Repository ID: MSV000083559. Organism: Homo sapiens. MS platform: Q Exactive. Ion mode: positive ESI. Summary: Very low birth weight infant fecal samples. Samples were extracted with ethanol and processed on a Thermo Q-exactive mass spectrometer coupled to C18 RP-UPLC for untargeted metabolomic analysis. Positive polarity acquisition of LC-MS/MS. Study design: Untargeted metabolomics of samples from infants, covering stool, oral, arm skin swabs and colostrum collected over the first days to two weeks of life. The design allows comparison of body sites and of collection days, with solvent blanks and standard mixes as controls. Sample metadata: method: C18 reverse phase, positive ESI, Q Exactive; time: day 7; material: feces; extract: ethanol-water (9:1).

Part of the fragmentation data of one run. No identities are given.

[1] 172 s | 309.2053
99.044 52
107.086 25
109.065 25
123.081 29
125.096 28
163.112 34
165.091 27
273.185 35
291.194 77
309.204 100

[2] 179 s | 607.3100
229.075 14
247.085 6
269.106 16
287.116 5
333.173 10
351.184 15
369.195 100
370.199 17
387.206 31
388.209 5

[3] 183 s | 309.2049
81.070 13
93.070 13
99.044 18
99.081 15
107.086 14
109.101 19
123.081 18
273.185 17
291.195 34
309.203 100

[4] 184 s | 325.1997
71.050 32
87.044 27
95.086 29
99.044 100
107.086 29
123.081 34
149.060 59
289.180 38
307.190 29
325.198 55

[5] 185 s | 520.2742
81.070 58
83.049 61
93.070 58
95.049 59
95.086 83
107.086 72
117.070 71
125.096 100
175.111 86
227.128 62

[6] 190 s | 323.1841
81.070 15
95.086 13
109.065 17
123.081 18
125.096 14
135.080 13
149.060 13
153.091 26
305.174 17
323.183 100

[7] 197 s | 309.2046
81.070 9
99.044 10
107.086 6
123.081 7
149.060 6
165.128 8
193.122 18
273.185 9
291.195 21
309.203 100

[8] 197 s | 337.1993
81.070 7
85.065 5
93.070 6
95.086 7
107.086 5
113.060 6
149.060 6
197.154 12
319.226 8
337.199 100

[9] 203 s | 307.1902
67.055 20
93.070 22
107.086 22
109.101 23
163.075 45
191.107 58
205.123 51
289.180 100
290.183 22
307.188 67

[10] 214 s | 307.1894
57.070 8
73.065 21
81.070 7
93.070 7
95.086 9
109.101 8
243.174 10
261.185 9
289.180 27
307.188 100

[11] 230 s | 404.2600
57.070 4
105.034 16
123.081 10
149.060 100
150.063 13
187.097 4
193.065 6
201.149 12
243.123 5
369.227 10

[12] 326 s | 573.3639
57.070 4
139.039 4
165.018 11
167.034 6
183.029 14
211.024 12
239.019 7
257.029 100
258.033 10
313.092 6

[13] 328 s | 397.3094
57.070 69
71.086 100
81.070 40
95.086 32
123.117 25
239.180 90
240.183 22
379.300 70
380.305 17
397.306 72

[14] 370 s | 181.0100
57.935 4
98.961 9
116.972 100
117.981 5
125.972 5
139.988 93
140.996 18
141.066 3
148.962 3
164.082 5

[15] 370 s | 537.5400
81.070 3
95.086 3
111.081 2
264.269 2
281.295 24
282.278 100
283.281 15
299.306 19
537.537 2

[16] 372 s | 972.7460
59.050 9
81.070 3
83.086 4
227.201 30
252.269 5
264.269 100
265.272 17
282.279 10
630.620 9
851.880 3

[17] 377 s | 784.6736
67.055 3
81.070 4
82.065 3
95.086 3
184.073 3
252.269 10
264.269 100
265.272 18
282.279 8
604.603 4

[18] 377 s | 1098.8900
55.055 14
73.065 100
74.069 3
145.122 15

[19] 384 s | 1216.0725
91.057 13
149.045 4
167.056 11
221.085 8
225.043 16
239.095 22
295.103 3
299.060 13
619.528 100
620.531 31

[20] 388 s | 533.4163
73.029 4
219.068 4
249.146 100
250.150 17
533.417 32

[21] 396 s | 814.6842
60.045 2
95.086 7
121.101 2
250.253 8
252.269 20
264.269 100
265.272 14
282.278 7
616.599 4
634.612 3

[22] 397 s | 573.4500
233.115 100
234.118 13
573.447 24

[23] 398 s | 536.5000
94.066 6
250.253 7
262.253 100
263.256 20
264.268 4
280.264 12
281.294 15
282.279 39
299.305 10
518.494 6

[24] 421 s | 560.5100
57.034 3
59.050 4
64.988 3
90.977 4
249.146 64
295.140 3
398.856 3
419.838 3
533.730 3
560.505 100

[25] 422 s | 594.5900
82.065 5
236.238 30
252.269 11
264.269 100
265.272 17
282.279 11
309.325 9
310.309 31
311.314 8
327.337 8

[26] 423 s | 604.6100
59.050 3
82.065 6
236.238 7
252.269 9
255.232 4
264.269 100
265.272 18
282.279 11
604.603 3

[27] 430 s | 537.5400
107.085 3
264.268 14
281.295 38
282.279 100
283.283 13
299.061 5
299.306 23
304.329 3
447.350 3
537.538 4

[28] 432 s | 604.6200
57.071 4
59.050 4
82.065 5
236.238 10
252.269 9
255.232 31
256.235 4
264.269 100
265.272 17
282.279 10

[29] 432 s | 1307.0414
137.045 5
483.341 6
584.003 6
644.595 100
645.598 20
685.436 64
686.440 21

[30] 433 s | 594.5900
236.238 21
262.253 10
264.269 69
265.271 11
282.279 9
309.326 36
310.309 100
311.313 26
327.336 28
328.341 8

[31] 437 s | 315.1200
105.034 16
149.060 100
150.063 11

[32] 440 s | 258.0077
80.948 10
87.977 100
90.977 7
104.008 68
105.004 11
107.060 5
147.014 16
148.009 6
155.965 4
190.020 27

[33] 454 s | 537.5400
57.070 2
64.978 3
90.977 2
167.055 3
264.268 3
281.295 29
282.278 100
283.282 16
299.061 4
299.306 22
